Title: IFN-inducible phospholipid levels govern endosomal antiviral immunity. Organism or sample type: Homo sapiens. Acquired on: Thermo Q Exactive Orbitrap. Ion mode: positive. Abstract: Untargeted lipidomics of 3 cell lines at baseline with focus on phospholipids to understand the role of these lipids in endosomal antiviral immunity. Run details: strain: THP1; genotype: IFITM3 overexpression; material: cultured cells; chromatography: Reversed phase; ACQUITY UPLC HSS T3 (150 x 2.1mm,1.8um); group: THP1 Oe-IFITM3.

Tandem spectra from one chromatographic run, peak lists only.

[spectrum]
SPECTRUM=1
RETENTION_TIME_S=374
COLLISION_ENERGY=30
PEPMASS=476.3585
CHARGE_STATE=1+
51.0441[317]
59.0613[999]
88.1125[323]
109.1011[361]
139.8155[399]
152.9682[360]
165.1651[428]
313.2729[561]
358.0721[513]
441.3199[414]

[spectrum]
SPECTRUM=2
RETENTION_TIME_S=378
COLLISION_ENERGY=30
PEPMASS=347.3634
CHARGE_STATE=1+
89.0600[91]
118.1228[999]
128.9537[90]
230.2479[566]

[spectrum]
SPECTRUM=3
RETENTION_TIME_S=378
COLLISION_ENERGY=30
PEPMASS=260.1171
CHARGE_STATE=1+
92.0768[68]
98.9759[999]
104.9926[66]
114.9830[85]
116.9862[388]
132.1388[159]
134.9966[128]
140.0020[85]
153.9671[45]
158.0124[143]
158.9727[150]
160.0455[243]
175.9852[73]
176.0235[69]
176.9833[309]
177.0434[86]
178.0565[98]
194.9926[48]

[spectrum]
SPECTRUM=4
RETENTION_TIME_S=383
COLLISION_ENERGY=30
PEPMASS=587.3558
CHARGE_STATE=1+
55.0757[256]
57.0708[376]
71.0862[435]
75.0450[604]
89.0603[999]
92.0779[361]
98.9848[849]
133.0862[529]
304.8542[330]
424.7817[368]
483.1117[464]

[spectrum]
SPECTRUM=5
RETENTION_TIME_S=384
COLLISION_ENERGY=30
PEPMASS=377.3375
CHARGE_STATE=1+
59.0614[999]
61.9861[144]
84.0883[158]
92.0790[315]
118.1228[258]

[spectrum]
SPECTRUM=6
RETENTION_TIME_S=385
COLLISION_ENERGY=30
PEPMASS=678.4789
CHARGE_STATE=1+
51.9541[295]
57.9711[287]
71.0864[420]
85.9838[363]
89.0604[999]
133.0860[948]
179.9007[318]
184.0738[368]
325.8084[320]
624.6183[348]

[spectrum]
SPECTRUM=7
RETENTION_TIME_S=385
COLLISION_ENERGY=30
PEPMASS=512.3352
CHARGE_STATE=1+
57.0707[272]
59.0612[395]
71.0863[498]
75.0447[941]
88.0400[527]
88.9970[268]
89.0602[883]
106.0502[598]
184.0733[999]
402.3075[350]

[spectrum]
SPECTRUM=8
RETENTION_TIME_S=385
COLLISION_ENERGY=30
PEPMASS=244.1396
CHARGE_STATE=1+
92.0763[143]
98.9759[664]
101.0089[312]
104.9929[175]
116.9860[252]
119.0193[999]
120.0207[156]
121.0165[196]
137.0298[248]
140.0020[150]
142.0349[852]
160.0455[651]
161.0405[191]
161.0655[760]
162.0671[152]
163.0631[163]
178.0555[141]
179.0766[374]

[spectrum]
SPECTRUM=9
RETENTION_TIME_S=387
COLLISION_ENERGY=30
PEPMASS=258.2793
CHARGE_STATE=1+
58.0662[195]
62.0609[50]
92.0756[67]
98.9758[999]
116.9862[462]
134.9964[145]
135.0332[49]
140.0020[78]
153.9667[49]
158.0126[194]
158.9723[160]
175.9856[77]
176.0227[82]
176.9829[280]
177.0434[117]
195.0538[45]
256.2631[48]
258.2793[357]

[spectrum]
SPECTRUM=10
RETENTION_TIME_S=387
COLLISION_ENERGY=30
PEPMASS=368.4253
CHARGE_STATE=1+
57.9636[159]
58.9822[179]
59.0612[234]
92.0779[388]
111.0447[279]
120.9667[248]
128.9539[224]
129.0550[530]
268.2628[383]
348.2601[210]
353.9404[187]
368.4256[999]

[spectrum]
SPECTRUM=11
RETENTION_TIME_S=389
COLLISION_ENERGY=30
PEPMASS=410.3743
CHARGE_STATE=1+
59.0613[999]
92.0794[62]
128.9544[59]
214.0341[58]

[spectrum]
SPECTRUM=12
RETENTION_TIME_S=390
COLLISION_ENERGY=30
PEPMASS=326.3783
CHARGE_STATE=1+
92.0790[91]
98.9849[48]
248.7186[38]
268.2635[113]
326.3783[999]
